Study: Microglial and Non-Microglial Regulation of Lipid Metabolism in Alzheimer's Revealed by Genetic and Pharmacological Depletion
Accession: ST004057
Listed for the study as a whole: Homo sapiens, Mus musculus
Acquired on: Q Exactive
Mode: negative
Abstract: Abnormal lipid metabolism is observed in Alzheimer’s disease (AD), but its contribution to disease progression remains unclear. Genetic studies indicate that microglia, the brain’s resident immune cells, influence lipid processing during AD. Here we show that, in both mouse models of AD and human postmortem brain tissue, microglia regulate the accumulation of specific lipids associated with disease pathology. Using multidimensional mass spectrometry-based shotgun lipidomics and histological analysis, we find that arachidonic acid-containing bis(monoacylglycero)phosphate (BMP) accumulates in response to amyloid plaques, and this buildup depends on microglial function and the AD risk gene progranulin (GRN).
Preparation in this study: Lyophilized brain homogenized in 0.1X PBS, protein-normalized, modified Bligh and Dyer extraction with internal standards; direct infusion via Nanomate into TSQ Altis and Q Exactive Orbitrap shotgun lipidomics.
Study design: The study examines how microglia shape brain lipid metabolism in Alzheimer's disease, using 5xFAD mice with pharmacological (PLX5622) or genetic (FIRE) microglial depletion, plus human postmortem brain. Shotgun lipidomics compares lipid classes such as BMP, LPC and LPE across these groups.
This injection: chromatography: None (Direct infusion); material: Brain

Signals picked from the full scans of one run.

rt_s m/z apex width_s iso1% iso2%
107 767.516 1.6e5 37 - -
107 817.611 7.6e4 77 - -
107 795.530 7.1e4 5 - -
107 895.577 7.0e4 5 - -
107 568.265 7.0e4 26 - -
107 922.605 6.2e4 14 - -
107 527.369 6.1e4 20 - -
107 988.839 6.0e4 15 - -
107 772.579 6.0e4 8 - -
107 876.665 8.0e4 91 - -
107 921.612 6.5e4 4 - -
107 792.564 5.8e4 15 - -
107 809.588 5.8e4 18 - -
108 631.485 7.6e4 50 - -
108 581.431 6.2e4 14 - -
108 662.535 5.9e4 18 - -
108 643.444 7.0e4 14 - -
108 560.451 6.4e4 6 - -
108 834.945 6.4e4 23 - -
108 801.481 6.2e4 13 - -
108 786.927 5.8e4 9 - -
109 746.556 6.8e4 7 - -
110 848.650 1.2e5 3 - -
112 833.516 5.8e4 14 - -
113 787.526 2.1e5 9 - -
113 738.387 6.5e4 32 - -
113 755.940 6.1e4 8 - -
113 872.634 5.8e4 14 - -
115 765.537 7.5e4 23 - -
115 970.938 6.8e4 28 - -
115 902.948 7.9e4 27 - -
116 763.521 1.0e5 70 - -
116 632.445 5.8e4 7 - -
116 908.919 1.2e5 5 - -
116 718.534 6.2e4 6 - -
117 781.512 7.2e4 14 - -
117 809.933 7.1e4 8 - -
117 725.934 1.4e5 16 - -
117 686.854 7.9e4 17 - -
117 604.476 7.6e4 46 - -
117 685.587 7.5e4 22 - -
117 670.939 7.0e4 6 - -
117 605.470 6.1e4 15 - -
117 684.604 6.1e4 4 - -
117 599.317 5.9e4 3 - -
117 866.514 5.7e4 8 - -
118 752.942 6.3e4 15 - -
118 575.944 5.9e4 8 - -
119 780.511 1.6e5 10 - -
119 838.626 1.3e5 23 - -
119 792.564 7.1e4 17 - -
119 757.590 5.7e4 9 - -
120 848.650 1.4e5 27 - -
120 822.558 9.7e4 9 - -
120 752.555 7.6e4 18 - -
120 752.845 5.8e4 6 - -
120 798.555 3.6e5 30 - -
120 880.610 7.6e4 19 - -
120 801.481 7.4e4 25 - -
120 898.504 7.0e4 29 - -
120 606.886 6.0e4 10 - -
121 892.642 1.2e5 9 - -
121 786.927 7.2e4 16 - -
121 718.525 6.5e4 4 - -
121 537.265 6.3e4 8 - -
121 579.445 6.2e4 7 - -
121 925.921 1.3e5 18 - -
121 823.539 6.0e4 16 - -
121 533.234 5.9e4 16 - -
122 656.572 7.4e4 15 - -
122 874.485 6.9e4 17 - -
122 895.483 6.2e4 7 - -
125 877.623 5.9e4 13 - -
125 834.574 5.8e4 5 - -
125 958.915 1.0e5 6 - -
126 787.526 2.4e5 29 - -
126 888.554 1.2e5 38 - -
126 878.493 8.5e4 14 - -
126 793.554 8.2e4 6 - -
126 581.431 7.8e4 25 - -
126 825.520 7.7e4 27 - -
126 918.593 7.6e4 12 - -
126 809.588 6.3e4 9 - -
126 820.602 6.3e4 19 - -
126 501.963 6.2e4 3 - -
126 689.482 6.1e4 35 - -
126 680.507 5.9e4 16 - -
126 758.566 5.9e4 7 - -
126 744.411 6.3e4 9 - -
126 765.536 5.9e4 3 - -
127 795.530 7.1e4 7 - -
127 849.593 6.9e4 9 - -
127 748.523 2.7e5 7 - -
127 850.605 1.1e5 9 - -
127 781.556 8.0e4 7 - -
128 776.433 5.9e4 3 - -
128 638.949 6.1e4 21 - -
129 643.444 6.3e4 8 - -
129 659.517 6.0e4 23 - -
132 902.517 8.2e4 36 - -
132 975.917 7.3e4 39 - -
132 830.482 5.9e4 4 - -
132 748.523 2.4e5 5 - -
132 876.583 9.5e4 77 - -
132 604.513 6.4e4 52 - -
132 502.322 6.3e4 9 - -
133 822.558 1.1e5 7 - -
133 833.514 7.5e4 8 - -
133 872.633 6.5e4 27 - -
133 668.960 5.9e4 20 - -
133 808.927 8.6e4 21 77 -
133 872.589 7.6e4 68 - -
136 526.954 2.0e5 9 - -
136 776.554 1.9e5 59 - -
136 737.486 1.2e5 18 - -
136 833.643 9.3e4 79 - -
136 546.311 9.1e4 28 - -
136 793.553 8.1e4 8 - -
136 807.569 7.2e4 52 - -
136 970.937 7.1e4 35 - -
136 738.942 6.5e4 6 - -
136 758.931 6.4e4 9 - -
136 537.265 6.0e4 21 - -
136 605.469 5.8e4 3 - -
136 565.366 6.5e4 27 - -
136 785.486 5.9e4 5 - -
137 709.454 8.1e4 62 - -
137 726.453 6.8e4 4 - -
137 834.574 6.3e4 23 - -
137 568.265 5.9e4 9 - -
137 798.555 3.5e5 21 - -
137 734.530 6.7e4 14 - -
137 755.941 6.5e4 7 - -
138 765.537 8.8e4 4 - -
138 918.925 8.5e4 62 - -
138 859.621 6.6e4 26 - -
139 686.854 7.1e4 39 - -
139 922.605 6.6e4 19 - -
139 809.587 5.8e4 5 - -
139 823.559 1.1e5 54 - -
139 893.580 6.0e4 21 - -
140 748.523 3.4e5 11 - -
140 643.444 6.9e4 6 - -
140 836.469 6.3e4 13 - -
140 793.555 7.8e4 12 - -
140 794.946 6.9e4 13 - -
141 776.546 1.2e5 6 - -
142 743.438 7.2e4 7 - -
142 781.556 7.6e4 29 - -
142 571.395 5.8e4 15 - -
143 833.515 7.6e4 15 - -
143 801.481 6.1e4 35 - -
143 738.386 6.8e4 9 - -
144 792.564 7.4e4 7 - -
144 566.951 7.3e4 18 - -
144 757.590 6.7e4 29 - -
145 657.519 2.2e5 166 - -
145 880.608 8.0e4 21 - -
145 662.535 6.8e4 12 - -
145 684.603 6.0e4 6 - -
145 991.913 5.7e4 3 - -
145 825.928 1.3e5 6 - -
145 631.485 6.9e4 34 - -
145 560.451 6.2e4 5 - -
145 758.566 5.8e4 14 - -
145 615.420 5.7e4 19 - -
146 975.917 6.9e4 12 - -
147 625.941 1.0e5 9 - -
147 819.546 9.0e4 18 - -
147 538.956 7.8e4 29 - -
147 758.931 7.6e4 6 - -
147 795.530 7.2e4 19 - -
147 765.536 6.7e4 6 - -
147 815.552 7.8e4 51 - -
147 988.924 6.9e4 16 - -
148 798.555 3.1e5 5 - -
148 748.523 3.0e5 24 - -
148 642.942 2.1e5 38 - -
148 908.919 1.5e5 7 - -
148 626.948 1.3e5 31 - -
148 726.942 1.2e5 23 - -
148 781.512 7.3e4 31 - -
148 866.514 7.1e4 25 - -
148 502.322 5.9e4 17 - -
148 898.504 6.4e4 16 - -
148 877.623 6.1e4 12 - -
148 830.481 6.1e4 9 - -
148 599.317 5.9e4 7 - -
149 509.953 2.2e5 40 - -
149 768.512 9.8e4 4 - -
150 559.950 2.5e5 51 - -
150 734.530 7.6e4 21 - -
150 908.636 7.8e4 66 - -
150 825.520 6.7e4 19 - -
151 814.719 7.8e4 16 - -
151 850.519 7.2e4 17 - -
152 702.541 6.5e4 6 - -
153 988.839 5.8e4 5 - -
154 819.528 1.8e5 89 - -
155 609.946 2.1e5 47 - -
155 776.554 1.8e5 17 - -
155 822.557 1.2e5 19 - -
155 643.444 7.2e4 6 - -
155 786.927 7.0e4 5 - -
155 504.954 6.6e4 7 - -
155 545.318 6.3e4 8 - -
155 685.587 6.1e4 3 - -
155 668.960 6.0e4 14 - -
155 800.561 5.9e4 22 - -
155 558.952 6.3e4 6 - -
155 806.498 6.2e4 5 - -
156 718.528 8.1e4 16 - -
156 586.957 7.0e4 20 - -
157 826.576 1.0e5 9 - -
157 737.532 9.9e4 16 - -
157 754.493 7.1e4 23 - -
157 814.511 7.0e4 11 - -
157 659.516 6.9e4 3 - -
157 755.941 6.8e4 7 - -
157 870.618 6.3e4 4 - -
157 843.626 6.1e4 28 - -
157 893.581 6.1e4 9 - -
157 922.605 5.7e4 11 - -
158 807.569 7.3e4 11 - -
158 744.411 7.8e4 32 - -
160 809.587 7.0e4 17 - -
160 632.445 6.5e4 10 - -
160 793.553 7.6e4 14 - -
161 781.511 6.2e4 7 - -
161 545.318 6.0e4 3 - -
161 785.486 6.1e4 9 - -
162 792.564 6.5e4 8 - -
163 798.555 2.6e5 17 - -
163 760.483 8.1e4 5 - -
163 975.917 7.8e4 19 - -
163 718.533 6.9e4 3 - -
164 764.556 1.2e5 8 - -
164 738.387 6.6e4 14 - -
164 970.937 6.1e4 6 - -
165 838.632 1.1e5 8 - -
165 988.924 6.6e4 5 - -
166 880.609 7.6e4 10 - -
169 709.454 8.7e4 10 - -
169 941.916 6.1e4 6 - -
169 859.621 6.0e4 23 - -
169 893.580 5.8e4 7 - -
170 531.302 7.5e4 8 - -
170 832.498 7.2e4 4 - -
170 795.530 7.0e4 3 - -
170 792.564 6.1e4 6 - -
171 764.517 2.4e5 7 - -
171 802.955 7.7e4 4 - -
171 922.604 7.3e4 7 - -
171 988.839 6.5e4 22 - -
171 686.854 6.4e4 8 - -
171 655.504 6.3e4 13 - -
171 702.541 5.8e4 5 - -
171 846.498 8.1e4 8 - -
171 830.624 6.0e4 5 - -
171 610.448 5.8e4 9 - -
172 568.264 6.1e4 8 - -
172 910.548 6.5e4 8 - -
172 991.912 6.2e4 11 - -
173 776.555 1.8e5 7 - -
173 892.640 1.2e5 17 - -
173 808.927 8.2e4 7 - -
173 765.536 7.8e4 6 - -
173 836.469 7.4e4 6 - -
173 855.519 6.8e4 6 - -
173 631.485 6.5e4 26 - -
173 660.445 6.2e4 5 - -
173 592.946 2.3e5 7 - -
173 509.953 1.9e5 7 - -
173 848.651 1.4e5 8 - -
173 812.513 1.4e5 6 - -
173 876.618 1.2e5 7 49 -
173 758.930 8.2e4 5 - -
173 643.444 8.0e4 3 - -
173 814.512 7.4e4 18 - -
173 830.482 6.8e4 4 - -
173 708.933 6.7e4 4 - -
173 558.952 5.9e4 3 - -
174 866.542 1.9e5 7 - -
174 675.938 1.4e5 3 - -
174 775.931 1.2e5 3 - -
174 784.482 1.0e5 7 - -
174 759.936 9.9e4 30 - -
174 790.592 7.3e4 44 - -
174 720.856 6.7e4 55 - -
175 918.924 8.8e4 23 - -
177 794.563 1.9e5 36 - -
177 820.603 6.5e4 24 - -
177 895.483 6.3e4 6 - -
177 809.588 5.7e4 5 - -
178 843.527 1.3e5 36 - -
178 764.555 1.0e5 37 - -
178 793.554 8.9e4 2 - -
178 754.494 7.1e4 35 - -
178 758.566 5.8e4 6 - -
178 752.496 2.2e5 36 - -
178 737.532 9.3e4 36 - -
178 792.564 7.2e4 4 - -
178 571.395 6.3e4 14 - -
179 763.521 8.3e4 37 - -
179 918.592 6.5e4 7 - -
180 680.437 4.1e5 36 - -
180 812.533 1.9e5 36 - -
180 725.934 1.6e5 14 - -
180 769.392 8.7e4 3 - -
180 902.517 7.2e4 10 - -
180 754.512 7.0e4 32 - -
180 524.296 6.6e4 54 - -
180 638.949 6.4e4 8 - -
180 859.622 6.6e4 5 - -
181 833.643 6.5e4 36 - -
182 628.379 5.9e4 2 - -
183 576.951 1.5e5 19 - -
183 752.546 9.5e4 23 - -
183 743.437 6.6e4 5 - -
183 798.555 3.1e5 16 - -
183 509.953 2.4e5 7 - -
183 818.542 1.4e5 31 - -
183 849.656 1.2e5 36 - -
183 604.476 6.5e4 20 - -
183 823.540 6.3e4 10 - -
183 970.937 6.1e4 13 - -
183 755.941 6.0e4 9 - -
184 832.603 2.7e5 36 - -
184 829.512 2.2e5 36 - -
184 642.942 2.1e5 17 - -
184 559.950 2.1e5 34 - -
184 743.538 1.7e5 12 - -
184 739.506 1.2e5 36 - -
184 806.566 1.2e5 20 - -
184 682.474 1.1e5 36 - -
184 888.664 7.7e4 25 - -
184 825.520 7.3e4 23 - -
184 833.514 7.2e4 11 - -
184 552.955 6.8e4 9 - -
184 991.913 6.8e4 3 - -
184 785.486 6.3e4 9 - -
184 869.949 6.2e4 13 - -
184 510.455 6.0e4 5 - -
184 845.542 5.8e4 5 - -
184 787.526 2.3e5 21 - -
184 656.572 7.0e4 12 - -
184 668.960 6.5e4 32 - -
184 793.434 6.4e4 6 - -
185 866.514 5.8e4 12 - -
186 836.469 6.9e4 28 - -
186 726.453 6.6e4 17 - -
186 819.528 1.7e5 37 - -
186 528.306 1.1e5 37 - -
188 793.555 7.7e4 29 - -
188 566.951 6.6e4 33 - -
188 975.917 6.7e4 9 - -
189 655.504 6.6e4 14 - -
189 575.944 6.3e4 6 - -
189 744.551 3.4e5 36 - -
189 542.949 1.9e5 20 - -
189 847.558 1.8e5 36 - -
189 814.549 1.7e5 36 - -
189 870.553 1.4e5 37 - -
189 909.545 1.4e5 30 - -
189 785.504 1.3e5 19 - -
189 864.564 1.2e5 12 - -
189 670.939 7.0e4 6 - -
189 855.519 6.9e4 10 - -
189 724.429 6.8e4 26 - -
189 776.477 6.0e4 19 - -
189 895.483 5.8e4 11 - -
190 659.447 7.0e4 9 - -
190 898.505 6.1e4 12 - -
191 859.621 6.6e4 24 - -
192 821.625 9.3e4 36 - -
192 830.482 6.0e4 7 - -
192 568.265 5.9e4 5 - -
193 742.535 3.2e5 36 - -
193 830.518 2.2e5 36 - -
193 745.554 1.7e5 33 - -
193 880.607 7.6e4 24 - -
193 801.480 7.4e4 15 - -
193 792.564 7.3e4 18 - -
193 910.549 6.6e4 10 - -
193 814.719 6.5e4 16 - -
193 689.482 6.0e4 4 - -
193 700.525 4.1e5 37 41 -
193 784.501 2.1e5 36 - -
193 778.571 2.1e5 36 - -
193 816.571 2.1e5 36 50 -
193 709.940 1.3e5 17 - -
193 793.530 1.1e5 36 - -
193 809.587 7.6e4 3 - -
193 874.485 7.3e4 21 - -
193 918.593 6.9e4 19 - -
193 506.322 6.5e4 46 - -
194 725.449 2.5e5 36 - -
194 830.542 1.6e5 36 - -
194 775.931 1.4e5 12 - -
194 753.499 1.2e5 20 - -
